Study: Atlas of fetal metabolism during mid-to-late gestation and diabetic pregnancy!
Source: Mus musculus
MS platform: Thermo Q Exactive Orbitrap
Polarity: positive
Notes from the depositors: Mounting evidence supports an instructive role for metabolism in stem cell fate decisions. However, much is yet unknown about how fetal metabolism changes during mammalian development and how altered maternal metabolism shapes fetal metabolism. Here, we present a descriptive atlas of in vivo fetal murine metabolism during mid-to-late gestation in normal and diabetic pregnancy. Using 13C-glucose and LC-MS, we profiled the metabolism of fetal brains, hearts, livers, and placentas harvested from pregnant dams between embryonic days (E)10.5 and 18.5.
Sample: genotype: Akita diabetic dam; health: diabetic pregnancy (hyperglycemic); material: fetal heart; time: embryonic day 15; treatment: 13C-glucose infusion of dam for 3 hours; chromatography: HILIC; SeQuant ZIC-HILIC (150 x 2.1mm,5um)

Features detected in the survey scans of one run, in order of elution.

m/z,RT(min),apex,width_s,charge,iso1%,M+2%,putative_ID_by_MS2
118.087,4.90,3.8e7,29,1,6,-,
248.149,4.90,2.9e6,32,1,11,3,CAR 4:0;O; C11H21NO5 [M+H]+
79.022,4.90,4.1e5,29,-,-,-,
291.070,4.95,4.2e5,32,1,12,-,
118.101,4.95,3.8e5,25,1,6,-,
280.139,4.95,2.0e5,42,1,17,12,
150.059,5.01,1.3e7,25,1,6,4,Methionine; C5H11NO2S [M+H]+
133.032,5.01,9.9e5,25,1,6,4,
269.088,5.01,9.4e5,35,1,11,-,
118.072,5.01,3.0e5,25,-,-,-,
361.146,5.01,1.9e5,32,1,16,10,
104.053,5.01,1.8e5,25,-,-,-,
307.044,5.01,1.8e5,32,1,12,9,
118.121,5.01,1.7e5,16,-,-,-,
189.087,5.06,2.5e5,29,1,11,-,
134.118,5.11,3.3e6,29,1,6,-,
227.079,5.11,3.5e5,19,1,10,-,
473.178,5.11,1.7e5,26,1,22,-,
205.097,5.16,4.7e6,29,1,12,1,C11H13N2O2+
188.071,5.16,1.5e6,29,1,13,-,
148.061,5.16,5.3e5,25,1,6,-,
138.055,5.21,8.2e5,29,1,7,-,
201.087,5.21,1.8e5,29,1,12,-,
416.185,5.27,2.5e5,29,1,17,-,
185.165,5.38,8.1e5,29,1,11,-,C10H21N2O+
405.142,5.38,6.8e5,16,1,16,-,
350.103,5.38,4.2e5,16,1,10,-,
332.147,5.38,3.9e5,16,1,15,-,
315.158,5.38,3.4e5,48,1,12,4,
139.050,5.38,1.8e5,26,-,-,-,
157.061,5.38,1.8e5,26,-,-,-,
212.061,5.38,1.8e5,32,1,8,-,
201.053,5.43,9.0e6,26,1,5,1,
223.034,5.43,1.4e6,29,1,5,-,
244.093,5.43,1.2e6,26,1,9,-,
401.097,5.43,1.0e6,16,1,11,3,
304.116,5.43,8.5e5,19,1,10,-,
434.122,5.43,6.0e5,29,1,14,5,
218.079,5.43,4.9e5,26,1,5,-,
212.091,5.43,3.4e5,16,-,-,-,
112.051,5.43,3.3e5,29,1,6,26,
444.138,5.43,3.3e5,16,1,16,-,
199.181,5.43,2.0e5,35,1,11,-,
212.095,5.49,2.0e7,74,-,-,-,C7H18NO4S+
104.071,5.49,1.2e6,236,-,-,-,
423.079,5.49,9.7e5,22,1,13,3,
214.091,5.49,9.4e5,74,1,7,-,
148.097,5.49,9.2e5,26,1,7,-,
282.120,5.49,2.0e5,22,1,13,-,
239.008,5.49,1.7e5,26,-,-,-,
318.131,5.54,3.3e6,16,1,10,2,
330.131,5.60,1.2e6,19,1,12,-,
147.077,5.60,1.1e6,22,1,5,-,C5H11N2O3+
329.174,5.60,4.0e5,19,1,12,4,
616.177,5.60,3.6e5,119,1,41,-,
130.086,5.65,6.2e6,22,1,0,1,C6H12NO2+
72.082,5.65,5.7e5,16,1,5,-,
131.090,5.65,5.2e5,22,1,4,-,
341.174,5.65,4.7e5,19,1,12,5,
79.022,5.65,4.1e5,35,-,-,-,
194.085,5.65,3.5e5,383,-,-,-,
152.057,5.70,6.2e5,22,1,6,-,
116.071,5.75,3.2e7,10,1,6,-,
316.116,5.75,4.7e5,19,1,11,-,
116.065,5.81,3.0e5,26,1,15,-,
116.079,5.86,2.6e5,29,-,-,-,
116.053,5.86,2.1e5,23,-,-,-,
116.085,5.91,1.4e6,22,1,7,5,
116.038,5.91,1.2e6,19,1,6,-,
116.066,5.91,1.1e6,13,1,4,-,
116.056,5.91,8.4e5,19,1,8,-,
116.104,5.91,6.3e5,16,-,-,-,
116.105,5.91,4.5e5,29,-,-,-,
116.062,5.91,4.0e5,19,-,-,-,
160.097,5.91,2.1e5,29,1,11,-,
116.071,5.96,1.4e8,16,1,0,1,
117.074,5.96,8.8e6,26,1,15,1,
231.134,5.96,2.4e6,22,1,12,1,C10H19N2O4+
170.093,5.96,2.1e6,38,1,8,-,C7H12N3O2+
731.240,5.96,3.3e5,22,1,47,-,
189.123,5.96,2.9e5,26,1,13,-,
327.158,6.02,2.3e6,32,1,12,4,
116.084,6.02,1.5e6,16,1,6,85,
70.066,6.02,8.6e5,29,1,6,-,
116.075,6.02,7.9e5,29,-,-,-,
138.053,6.02,6.9e5,22,1,5,-,
116.074,6.02,5.5e5,29,-,-,-,
122.081,6.07,2.3e6,10,-,-,-,
116.057,6.07,1.3e6,26,1,6,-,
229.155,6.07,1.1e6,26,1,11,-,
343.234,6.07,2.1e5,23,1,19,-,
116.088,6.13,3.2e5,22,-,-,-,
250.051,6.13,3.2e5,80,-,-,-,
136.076,6.13,2.3e5,26,-,-,-,
248.124,6.13,1.8e5,19,-,-,-,
182.081,6.18,4.2e6,26,1,9,-,Tyrosine; C9H11NO3 [M+H]+
162.089,6.18,1.6e6,16,1,10,-,
146.081,6.18,8.6e5,26,1,8,-,C6H12NO3+
133.061,6.18,7.5e5,26,-,-,-,
165.055,6.18,3.2e5,26,-,-,-,
115.051,6.18,3.0e5,20,-,-,-,
116.087,6.18,2.9e5,35,-,-,-,
369.213,6.18,1.8e5,29,-,-,-,
122.081,6.23,4.3e6,19,1,4,-,
333.169,6.23,7.1e5,22,1,13,-,
143.082,6.23,2.2e5,26,-,-,-,
162.099,6.23,2.1e5,22,-,-,-,
160.154,6.23,1.7e5,29,-,-,-,
162.113,6.29,2.2e8,22,1,8,1,C7H16NO3+
160.133,6.29,5.0e7,22,1,9,4,
163.110,6.29,7.6e5,22,1,5,14,
79.022,6.29,4.5e5,48,-,-,-,
254.124,6.29,2.2e5,22,-,-,-,
161.131,6.29,1.9e5,22,-,-,-,
282.279,6.34,3.1e6,35,1,18,-,
162.091,6.34,2.1e6,19,1,8,-,
146.118,6.34,2.1e6,23,1,9,-,C7H16NO2+
160.157,6.34,3.8e5,19,1,13,18,
280.263,6.34,2.6e5,35,1,24,-,
299.306,6.34,2.1e5,26,-,-,-,
162.057,6.39,9.6e5,19,1,8,-,
166.053,6.39,8.4e5,22,-,-,-,
162.169,6.39,5.1e5,19,1,10,-,
160.079,6.39,2.3e5,19,-,-,-,
175.108,6.45,2.4e6,23,1,7,-,
234.077,6.45,1.1e6,80,1,8,-,
197.090,6.45,3.2e5,19,-,-,-,
385.129,6.45,2.2e5,23,-,-,-,C14H20N6O5S [M+H]+
203.053,6.50,1.0e6,23,1,9,-,
284.134,6.50,6.3e5,39,1,12,-,
104.071,6.56,2.1e6,45,1,5,-,
315.158,6.56,2.8e5,48,1,13,-,
171.113,6.61,1.1e6,99,-,-,-,C8H15N2O2+
199.037,6.61,3.3e5,23,-,-,-,
269.040,6.61,3.0e5,19,1,8,-,
247.058,6.67,1.0e6,19,1,7,-,
262.129,6.67,3.1e5,19,1,15,-,
204.098,6.72,2.2e5,23,1,14,8,
168.077,6.72,1.7e5,19,-,-,-,
205.069,6.77,2.0e6,20,1,9,2,
183.087,6.77,9.5e5,16,1,10,3,
200.113,6.77,2.7e5,16,-,-,-,
211.089,6.77,1.7e5,20,-,-,-,
228.108,6.83,2.9e6,16,1,9,2,
210.098,6.83,1.1e6,16,1,9,11,
198.098,6.83,5.2e5,29,1,8,-,
713.068,6.83,2.8e5,10,-,-,-,
314.145,6.83,2.5e5,23,-,-,-,
711.070,6.83,2.2e5,13,-,-,-,
282.119,6.88,2.2e6,19,1,17,5,
180.087,6.88,5.7e5,42,1,13,5,
79.022,6.88,4.4e5,29,-,-,-,
288.139,6.88,2.9e5,19,-,-,-,
148.097,6.88,2.1e5,22,-,-,-,
574.095,6.88,2.0e5,22,1,20,-,
233.063,6.93,3.8e6,25,1,8,1,
252.108,6.93,2.6e6,19,1,17,8,C9H18NO7+
213.099,6.93,1.6e6,51,-,-,-,
274.090,6.93,1.1e6,19,1,18,7,
304.100,6.93,8.3e5,19,1,17,6,C10H19NNaO8+
229.119,6.93,6.1e5,45,1,10,8,
191.103,6.93,5.6e5,16,1,7,-,
249.037,6.93,3.6e5,22,1,11,8,
74.061,6.93,3.4e5,13,-,-,-,
330.140,6.93,3.4e5,16,1,13,-,
276.191,6.93,3.3e5,16,1,11,-,
444.151,6.93,3.0e5,22,1,16,-,
255.118,6.93,2.7e5,19,1,16,14,
120.066,6.99,1.7e7,19,1,4,-,C4H10NO3+
102.056,6.99,1.0e6,19,1,4,-,
263.074,6.99,7.2e5,16,1,13,-,
331.153,6.99,3.6e5,16,-,-,-,
234.097,6.99,2.5e5,16,1,18,-,
258.137,7.04,1.8e5,28,-,-,-,
132.066,7.09,4.1e6,10,-,-,-,
257.996,7.09,1.8e5,28,-,-,-,
290.135,7.09,1.8e5,25,-,-,-,
280.092,7.15,5.6e6,16,1,8,1,C8H20NO6P [M+Na]+
90.056,7.15,2.4e6,9,-,-,-,
336.087,7.15,1.5e6,19,1,7,-,
362.084,7.15,8.9e5,22,1,11,-,
537.195,7.15,7.7e5,12,-,-,-,
296.066,7.15,7.4e5,16,-,-,-,
259.108,7.15,7.1e5,25,-,-,-,
469.198,7.15,5.3e5,16,1,17,-,
258.061,7.15,4.2e5,31,-,-,-,
258.165,7.15,3.4e5,22,-,-,-,
361.088,7.15,2.1e5,22,-,-,-,
491.180,7.15,1.9e5,12,-,-,-,
258.110,7.20,2.1e8,22,1,9,1,
515.213,7.20,3.7e6,12,1,20,-,C16H41N2O12P2+
284.107,7.20,5.7e5,22,-,-,-,
262.103,7.20,5.6e5,16,-,-,-,
124.999,7.20,4.4e5,22,-,-,-,
104.108,7.20,3.2e5,16,-,-,-,
446.159,7.20,2.4e5,28,1,26,-,
184.073,7.20,2.4e5,28,-,-,-,
132.067,7.25,1.4e7,12,1,6,1,
258.099,7.25,1.4e6,19,-,-,-,
258.067,7.25,1.0e6,22,1,9,-,
